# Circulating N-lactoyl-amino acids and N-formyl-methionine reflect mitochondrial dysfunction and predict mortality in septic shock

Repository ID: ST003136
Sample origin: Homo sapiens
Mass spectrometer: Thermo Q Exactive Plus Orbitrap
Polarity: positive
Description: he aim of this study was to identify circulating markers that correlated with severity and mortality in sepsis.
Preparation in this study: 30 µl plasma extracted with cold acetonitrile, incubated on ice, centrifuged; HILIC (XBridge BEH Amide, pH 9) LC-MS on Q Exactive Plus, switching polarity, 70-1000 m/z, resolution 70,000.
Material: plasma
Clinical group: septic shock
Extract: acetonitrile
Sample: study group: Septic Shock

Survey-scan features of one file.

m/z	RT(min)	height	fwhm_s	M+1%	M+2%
144.982	5.19	1.1e5	9	-	-
337.142	5.19	1.1e5	14	-	-
109.029	5.19	9.5e4	7	-	-
85.040	5.19	7.6e4	25	-	-
286.119	5.21	1.3e6	6	-	-
128.071	5.21	7.9e5	13	-	-
80.049	5.21	7.4e5	30	-	-
397.121	5.21	5.7e5	13	-	-
218.139	5.21	5.6e5	7	-	-
162.076	5.21	5.4e5	10	-	-
120.081	5.21	5.3e5	13	-	-
245.149	5.21	5.1e5	14	-	-
391.101	5.21	4.3e5	14	-	-
224.058	5.21	3.9e5	6	-	-
281.113	5.21	3.6e5	5	-	-
574.083	5.21	3.5e5	6	-	-
179.048	5.21	2.8e5	5	-	-
303.170	5.21	2.2e5	14	-	-
105.068	5.21	1.6e5	3	-	-
257.074	5.21	1.6e5	6	-	-
147.113	5.21	1.4e5	16	-	-
188.092	5.21	1.3e5	11	-	-
180.069	5.21	1.3e5	10	-	-
223.081	5.21	1.3e5	8	-	-
358.063	5.21	1.2e5	7	-	-
214.118	5.21	1.2e5	8	-	-
124.039	5.21	1.0e5	20	-	-
232.118	5.21	1.0e5	8	-	-
186.106	5.23	1.3e6	9	-	-
132.065	5.23	9.4e5	7	-	-
169.035	5.23	5.6e5	6	-	-
283.140	5.23	3.7e5	6	-	-
254.099	5.23	3.6e5	5	-	-
249.084	5.23	1.4e5	13	-	-
285.116	5.23	1.4e5	6	-	-
231.093	5.23	1.3e5	5	-	-
880.924	5.23	1.2e5	11	-	-
206.102	5.23	7.4e4	6	-	-
413.141	5.25	1.3e6	5	17	-
366.116	5.25	1.2e6	5	-	-
202.082	5.25	9.3e5	5	-	-
372.136	5.25	7.4e5	5	-	-
164.092	5.25	7.2e5	6	-	-
265.104	5.25	6.0e5	6	-	-
162.112	5.25	5.9e5	7	-	-
142.086	5.25	5.6e5	7	-	-
302.121	5.25	4.5e5	6	-	-
198.124	5.25	4.4e5	4	-	-
240.061	5.25	3.9e5	5	-	-
271.092	5.25	3.7e5	6	-	-
191.102	5.25	3.2e5	6	-	-
308.141	5.25	2.6e5	4	-	-
127.032	5.25	2.2e5	5	-	-
170.092	5.25	2.1e5	20	-	-
281.099	5.25	1.9e5	5	-	-
110.060	5.25	1.4e5	5	-	-
112.050	5.25	1.3e5	12	-	-
349.150	5.25	1.3e5	5	-	-
136.062	5.25	1.2e5	11	-	-
169.061	5.25	1.1e5	16	-	-
348.128	5.25	1.0e5	5	-	-
324.149	5.25	9.9e4	5	-	-
189.123	5.25	9.7e4	5	-	-
311.146	5.25	9.4e4	6	-	-
194.102	5.25	9.2e4	14	-	-
82.065	5.25	7.6e4	7	-	-
127.050	5.27	1.3e6	6	-	-
267.120	5.27	1.1e6	9	14	-
205.119	5.27	6.9e5	7	-	-
304.157	5.27	6.5e5	9	17	-
334.139	5.27	6.4e5	5	13	-
215.139	5.27	5.1e5	21	-	-
191.017	5.27	3.8e5	8	-	-
190.107	5.27	3.0e5	7	-	-
81.045	5.27	2.9e5	14	-	-
358.222	5.27	2.9e5	6	-	-
161.038	5.27	2.7e5	5	-	-
208.100	5.27	2.2e5	8	-	-
110.071	5.27	2.1e5	17	-	-
227.139	5.27	1.6e5	7	-	-
346.186	5.27	1.3e5	5	-	-
213.098	5.27	1.2e5	5	-	-
309.131	5.27	1.2e5	6	-	-
258.108	5.27	1.1e5	5	-	-
208.118	5.27	1.0e5	5	-	-
196.097	5.27	1.0e5	7	-	-
159.113	5.27	7.1e4	11	-	-
204.098	5.27	6.4e4	8	-	-
243.123	5.29	3.5e5	6	-	-
225.112	5.29	3.3e5	5	-	-
245.161	5.29	3.2e5	7	-	-
348.201	5.29	3.2e5	9	-	-
453.151	5.29	2.9e5	8	26	-
210.062	5.29	2.9e5	6	-	-
337.063	5.29	2.3e5	6	-	-
207.101	5.29	2.2e5	5	-	-
432.064	5.29	2.2e5	7	-	-
260.149	5.29	1.8e5	5	-	-
119.085	5.29	7.4e4	13	-	-
265.031	5.29	6.3e4	5	-	-
